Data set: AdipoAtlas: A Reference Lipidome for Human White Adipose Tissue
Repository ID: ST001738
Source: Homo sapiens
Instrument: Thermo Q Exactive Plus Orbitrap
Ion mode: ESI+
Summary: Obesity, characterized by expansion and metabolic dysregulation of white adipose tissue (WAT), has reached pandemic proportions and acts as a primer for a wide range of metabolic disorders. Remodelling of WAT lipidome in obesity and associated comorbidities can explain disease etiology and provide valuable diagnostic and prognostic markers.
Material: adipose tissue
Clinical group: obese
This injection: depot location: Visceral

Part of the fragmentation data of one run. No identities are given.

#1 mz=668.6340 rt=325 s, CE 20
409.3291:5 369.3004:5 291.2162:6 241.7680:5 233.1748:27 215.1284:8 199.1332:14 195.1486:5 175.1332:35 166.1281:7 159.1382:5 157.1227:10 133.0862:5 117.0913:56 115.0757:19 108.0858:7 101.0965:10 99.0809:7 87.0448:13 73.0290:5 59.0500:100 57.0343:19

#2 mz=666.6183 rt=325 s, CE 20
525.8412:3 466.3902:9 349.2573:5 291.2168:4 234.1783:6 233.1741:19 204.0544:4 176.1366:6 175.1327:39 159.1375:4 132.0061:3 118.0947:3 117.0913:56 115.0757:14 108.0862:7 101.0967:9 99.0810:4 89.0604:6 87.0447:10 60.0535:4 59.0500:100 57.0345:15

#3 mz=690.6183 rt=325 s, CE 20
455.1385:5 291.2179:8 233.1747:27 227.2001:8 207.9602:6 198.2159:6 185.0769:9 184.0735:75 175.1331:35 171.1383:10 157.1226:8 137.1063:9 133.0861:9 117.0913:66 115.0755:27 101.0968:12 99.0810:8 89.0604:11 87.0448:14 73.0290:7 59.0500:100 57.0344:22

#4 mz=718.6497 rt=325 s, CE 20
407.3011:3 349.2594:4 291.2157:7 234.1785:3 233.1748:27 224.1689:3 204.1543:3 195.1487:3 175.1330:32 166.1279:4 157.1224:9 137.1068:4 118.0947:4 117.0913:53 115.0757:22 108.0862:9 101.0966:12 99.0810:10 87.0447:12 71.0611:18 59.0500:100 57.0344:20

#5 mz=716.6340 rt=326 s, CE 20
626.7855:11 597.1230:13 592.1027:10 575.4946:13 498.4658:12 387.3493:10 332.2404:10 233.1750:23 184.0742:15 175.1329:41 133.0863:33 131.0889:11 117.0913:67 115.0756:16 109.0755:11 101.0602:86 89.0604:25 87.0449:24 73.0293:15 59.0500:100 57.0345:16 54.9522:10

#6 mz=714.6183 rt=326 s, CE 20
609.5676:8 479.6519:8 351.8515:7 294.2002:6 275.7837:8 233.1750:20 175.1327:22 157.1227:9 117.0915:54 115.0758:16 101.0969:11 101.0601:10 89.0601:9 73.0293:8 68.0481:8 59.0500:100 57.0345:18 53.9899:7

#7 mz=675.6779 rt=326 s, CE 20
233.1748:5 227.2007:4 184.0734:100 175.1328:11 117.0913:19 115.0756:5 59.0500:25 57.0344:4

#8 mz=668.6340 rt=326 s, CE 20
407.3049:3 369.3025:4 349.2576:6 291.2172:9 233.1742:26 227.2004:4 215.1282:4 199.1329:6 175.1332:34 173.1177:5 159.1379:4 157.1224:8 137.1069:8 117.0914:58 115.0760:21 108.0861:8 101.0966:11 99.0810:9 87.0448:12 59.0500:100 57.0344:18

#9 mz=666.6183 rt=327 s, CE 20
466.3914:5 452.4094:4 349.2581:3 291.2170:9 233.1749:22 204.1543:3 176.1360:4 175.1329:32 166.1282:4 157.1221:5 118.0944:4 117.0914:57 115.0756:14 108.0863:6 101.0966:9 99.0810:7 87.0448:7 60.0535:4 59.0500:100 57.0344:14

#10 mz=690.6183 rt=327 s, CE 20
549.4922:9 474.1297:5 291.2170:6 255.2321:6 233.1750:26 227.2005:11 185.0766:7 184.0733:78 177.1118:6 175.1330:27 171.1383:13 146.0938:12 133.0863:10 117.0914:61 115.0755:21 108.0862:11 101.0967:12 99.0810:9 89.0605:6 87.0447:14 59.0500:100 57.0345:18

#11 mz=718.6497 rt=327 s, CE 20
349.2573:5 291.2163:9 262.1966:4 233.1749:27 195.1490:4 176.1361:3 175.1329:36 166.1277:4 159.1382:4 157.1223:7 137.1064:5 117.0913:48 115.0756:20 108.0864:10 101.0966:12 99.0809:11 87.0448:11 60.0535:4 59.0500:100 57.0344:19

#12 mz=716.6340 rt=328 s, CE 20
697.0324:7 575.5060:11 552.5671:8 498.4688:15 233.1752:12 177.1121:19 175.1328:19 175.1151:8 168.1069:7 133.0859:19 124.9014:7 117.0915:52 115.0754:15 101.0601:100 89.0599:10 87.0449:10 71.0656:19 71.0633:56 71.0587:66 59.0500:80 58.0090:6 51.9119:7
